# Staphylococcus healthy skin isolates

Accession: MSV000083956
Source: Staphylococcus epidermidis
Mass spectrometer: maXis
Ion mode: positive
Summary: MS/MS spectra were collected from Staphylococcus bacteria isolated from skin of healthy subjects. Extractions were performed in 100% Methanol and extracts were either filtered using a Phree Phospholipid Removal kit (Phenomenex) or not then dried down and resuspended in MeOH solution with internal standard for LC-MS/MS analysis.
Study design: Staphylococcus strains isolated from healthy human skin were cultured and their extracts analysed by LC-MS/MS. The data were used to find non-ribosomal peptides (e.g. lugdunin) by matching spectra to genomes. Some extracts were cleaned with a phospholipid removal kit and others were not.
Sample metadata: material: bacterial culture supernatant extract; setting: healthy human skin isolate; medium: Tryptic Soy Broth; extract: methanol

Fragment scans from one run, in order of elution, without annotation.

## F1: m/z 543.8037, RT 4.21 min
505.261 (0.048) 429.727 (0.052) 362.196 (0.048) 358.186 (0.077) 310.170 (0.049) 308.194 (0.061) 244.125 (0.068) 233.139 (0.232) 230.149 (0.088) 229.155 (0.457) 227.142 (0.056) 117.077 (0.073) 116.072 (1.000) 86.089 (0.058)

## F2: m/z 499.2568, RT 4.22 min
366.207 (0.334) 340.164 (0.235) 303.117 (0.221) 300.106 (0.224) 286.139 (0.242) 285.117 (0.374) 271.112 (0.424) 267.132 (0.313) 243.111 (1.000) 229.120 (0.484) 213.128 (0.217) 169.066 (0.214) 116.074 (0.359) 115.085 (0.278)

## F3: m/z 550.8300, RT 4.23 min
476.237 (0.257) 387.160 (0.479) 326.210 (0.316) 274.089 (0.288) 261.138 (0.295) 235.145 (0.278) 231.122 (0.368) 230.113 (0.503) 229.154 (1.000) 195.143 (0.253) 147.113 (0.316) 130.050 (0.264) 120.075 (0.260) 116.072 (0.667)

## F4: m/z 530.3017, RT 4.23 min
530.300 (1.000) 451.986 (0.150) 426.783 (0.163) 312.066 (0.135) 271.140 (0.141) 263.130 (0.165) 229.154 (0.897) 217.122 (0.165) 217.031 (0.135) 208.082 (0.154) 181.091 (0.167) 179.119 (0.173) 166.058 (0.165) 116.070 (0.221)

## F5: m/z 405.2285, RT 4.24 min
343.199 (0.183) 326.211 (0.191) 311.213 (0.183) 275.084 (0.191) 245.135 (0.231) 244.129 (1.000) 243.148 (0.159) 239.174 (0.285) 231.087 (0.185) 227.103 (0.229) 223.144 (0.363) 170.065 (0.188) 130.063 (0.449) 93.057 (0.161)

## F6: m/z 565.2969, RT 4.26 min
468.243 (0.166) 427.274 (0.092) 344.180 (0.326) 342.184 (0.088) 329.181 (0.088) 231.108 (0.100) 230.113 (1.000) 226.118 (0.102) 221.091 (0.468) 217.132 (0.097) 205.097 (0.089) 199.138 (0.089) 193.101 (0.254) 118.086 (0.085)

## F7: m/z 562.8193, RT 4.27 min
468.254 (0.158) 455.265 (0.180) 405.223 (0.154) 344.176 (0.312) 329.185 (0.173) 245.106 (0.158) 230.113 (1.000) 229.152 (0.259) 226.116 (0.217) 221.094 (0.196) 217.136 (0.228) 193.103 (0.251) 171.149 (0.256) 118.086 (0.237)

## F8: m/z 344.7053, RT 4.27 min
251.139 (0.821) 249.165 (0.575) 244.104 (0.509) 236.184 (0.642) 230.106 (0.877) 229.154 (1.000) 227.099 (0.887) 221.160 (0.623) 215.048 (0.594) 215.010 (0.528) 197.131 (0.632) 183.800 (0.698) 166.098 (0.651) 131.073 (0.811)

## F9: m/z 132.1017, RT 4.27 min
132.104 (1.000) 104.058 (0.188) 95.095 (0.173) 86.099 (0.311) 85.097 (0.079)

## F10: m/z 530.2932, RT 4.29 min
530.287 (0.771) 528.220 (0.167) 508.221 (0.170) 299.137 (0.421) 284.163 (0.163) 280.071 (0.175) 265.160 (0.382) 264.159 (0.224) 229.155 (1.000) 207.116 (0.202) 185.074 (0.170) 166.083 (0.566) 150.074 (0.160) 120.076 (0.318)

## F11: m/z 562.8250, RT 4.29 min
472.230 (0.363) 344.179 (1.000) 342.181 (0.295) 303.197 (0.306) 245.110 (0.434) 230.117 (0.577) 229.153 (0.662) 227.113 (0.359) 217.133 (0.402) 215.137 (0.334) 199.140 (0.331) 193.096 (0.566) 171.150 (0.473) 166.086 (0.388)

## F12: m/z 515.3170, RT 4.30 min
515.317 (0.208) 342.182 (0.324) 301.185 (0.725) 274.175 (0.232) 273.193 (0.385) 260.189 (0.223) 246.129 (0.428) 245.113 (1.000) 245.086 (0.251) 229.152 (0.358) 215.128 (0.343) 184.066 (0.254) 174.131 (0.269) 116.073 (0.410)

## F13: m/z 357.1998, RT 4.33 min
355.283 (0.118) 352.201 (0.136) 319.103 (0.147) 275.104 (0.366) 258.003 (0.141) 247.117 (0.771) 230.150 (0.169) 229.158 (1.000) 224.130 (0.112) 191.056 (0.260) 179.056 (0.326) 132.104 (0.136) 129.064 (0.130) 86.096 (0.134)

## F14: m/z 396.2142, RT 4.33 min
394.161 (0.159) 356.442 (0.080) 353.133 (0.736) 326.136 (0.107) 325.139 (0.450) 273.142 (0.120) 259.139 (0.112) 259.070 (0.078) 258.063 (0.253) 240.045 (0.131) 231.165 (0.075) 229.153 (1.000) 183.150 (0.083) 116.066 (0.098)

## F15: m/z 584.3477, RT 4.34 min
437.275 (0.555) 423.251 (0.389) 370.203 (1.000) 309.089 (0.358) 305.126 (0.353) 255.108 (0.959) 244.129 (0.682) 239.173 (0.474) 229.128 (0.722) 215.142 (0.757) 202.109 (0.348) 130.064 (0.444) 120.069 (0.424) 116.073 (0.783)

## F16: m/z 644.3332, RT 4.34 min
644.328 (0.704) 416.205 (0.299) 381.140 (0.213) 380.167 (0.211) 360.193 (0.296) 344.192 (0.213) 340.182 (0.256) 255.108 (0.268) 245.124 (0.197) 244.127 (0.197) 230.157 (0.500) 229.154 (1.000) 229.109 (0.201) 183.156 (0.254)

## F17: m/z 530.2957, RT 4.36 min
530.301 (0.360) 390.223 (0.065) 302.157 (0.096) 299.126 (0.143) 286.185 (0.076) 273.139 (0.102) 230.154 (0.065) 229.153 (1.000) 229.105 (0.063) 201.070 (0.060) 200.066 (0.093) 188.048 (0.069) 155.080 (0.111) 116.056 (0.061)

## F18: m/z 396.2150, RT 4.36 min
353.133 (0.480) 335.052 (0.211) 328.179 (0.200) 326.135 (0.309) 325.142 (0.684) 311.060 (0.215) 269.157 (0.225) 258.054 (0.596) 241.094 (0.371) 240.044 (0.215) 229.157 (1.000) 211.131 (0.255) 183.149 (0.440) 170.976 (0.236)

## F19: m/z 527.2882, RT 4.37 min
497.727 (0.106) 473.114 (0.103) 380.689 (0.105) 298.216 (0.103) 273.124 (0.126) 257.148 (0.112) 244.133 (0.220) 243.156 (0.113) 230.113 (0.112) 229.152 (1.000) 212.100 (0.119) 167.087 (0.099) 116.071 (0.105) 116.056 (0.106)

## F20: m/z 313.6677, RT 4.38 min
302.133 (0.134) 301.129 (0.530) 274.140 (0.113) 273.135 (1.000) 259.115 (0.060) 231.123 (0.054) 211.147 (0.075) 207.060 (0.054) 206.056 (0.199) 188.048 (0.156) 188.029 (0.077) 183.150 (0.114) 117.067 (0.076) 116.070 (0.876)

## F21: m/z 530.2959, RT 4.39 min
530.290 (0.750) 344.269 (0.156) 334.161 (0.156) 283.126 (0.235) 276.225 (0.161) 269.127 (0.166) 246.143 (0.158) 230.162 (0.156) 229.153 (1.000) 225.070 (0.151) 214.121 (0.153) 171.110 (0.151) 155.080 (0.208) 116.073 (0.158)

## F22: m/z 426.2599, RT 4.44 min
424.237 (0.193) 387.060 (0.242) 284.085 (0.193) 261.079 (0.204) 251.112 (0.253) 244.129 (0.268) 216.133 (0.286) 215.142 (1.000) 211.109 (0.193) 186.054 (0.238) 160.085 (0.312) 116.066 (0.230) 116.049 (0.257) 116.023 (0.234)

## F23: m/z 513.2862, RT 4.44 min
434.196 (0.192) 342.178 (0.374) 254.116 (0.230) 247.060 (0.226) 246.121 (0.318) 245.108 (1.000) 229.152 (0.513) 214.128 (0.192) 199.150 (0.327) 192.055 (0.242) 172.154 (0.211) 171.148 (0.456) 116.076 (0.198) 116.063 (0.233)

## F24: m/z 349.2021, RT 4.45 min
328.177 (0.311) 259.122 (0.272) 255.172 (0.196) 245.147 (0.298) 233.138 (0.204) 232.118 (0.413) 231.127 (0.541) 231.082 (0.562) 229.156 (1.000) 229.119 (0.268) 175.070 (0.255) 124.076 (0.217) 116.071 (0.272) 86.094 (0.315)

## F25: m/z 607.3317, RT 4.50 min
584.327 (0.110) 583.327 (0.182) 472.288 (0.099) 455.264 (0.164) 345.184 (0.137) 344.180 (1.000) 342.179 (0.103) 287.175 (0.091) 260.181 (0.080) 259.175 (0.093) 245.125 (0.100) 229.153 (0.110) 229.118 (0.149) 227.102 (0.165)

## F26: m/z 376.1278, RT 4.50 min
376.127 (1.000) 369.046 (0.098) 361.317 (0.120) 352.117 (0.118) 330.127 (0.593) 243.136 (0.102) 213.066 (0.314) 211.140 (0.125) 185.073 (0.364) 167.061 (0.209) 150.920 (0.129) 134.039 (0.196) 116.073 (0.227) 86.100 (0.116)

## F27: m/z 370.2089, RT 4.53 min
302.138 (0.115) 301.131 (0.575) 274.138 (0.199) 273.134 (1.000) 230.159 (0.112) 229.153 (0.636) 225.167 (0.041) 211.144 (0.059) 207.059 (0.046) 206.056 (0.208) 183.149 (0.148) 178.059 (0.153) 160.051 (0.094) 132.102 (0.053)

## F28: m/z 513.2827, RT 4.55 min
472.227 (0.175) 314.181 (0.208) 295.176 (0.305) 295.153 (0.258) 282.187 (0.208) 255.114 (0.177) 246.117 (0.175) 245.114 (1.000) 245.076 (0.277) 243.151 (0.177) 218.153 (0.188) 217.128 (0.186) 213.164 (0.161) 116.067 (0.199)

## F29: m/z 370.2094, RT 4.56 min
323.103 (0.240) 309.213 (0.144) 302.128 (0.279) 301.126 (0.492) 274.141 (0.172) 273.135 (0.950) 244.079 (0.181) 237.086 (0.162) 229.153 (1.000) 217.056 (0.130) 183.151 (0.430) 160.049 (0.275) 129.058 (0.124) 86.095 (0.341)

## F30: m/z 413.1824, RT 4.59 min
411.269 (0.477) 395.294 (0.225) 341.131 (0.312) 308.136 (0.344) 298.136 (0.312) 298.115 (0.289) 288.123 (0.252) 281.144 (0.583) 280.145 (1.000) 279.142 (0.289) 245.136 (0.243) 243.168 (0.303) 233.095 (0.239) 230.162 (0.225)
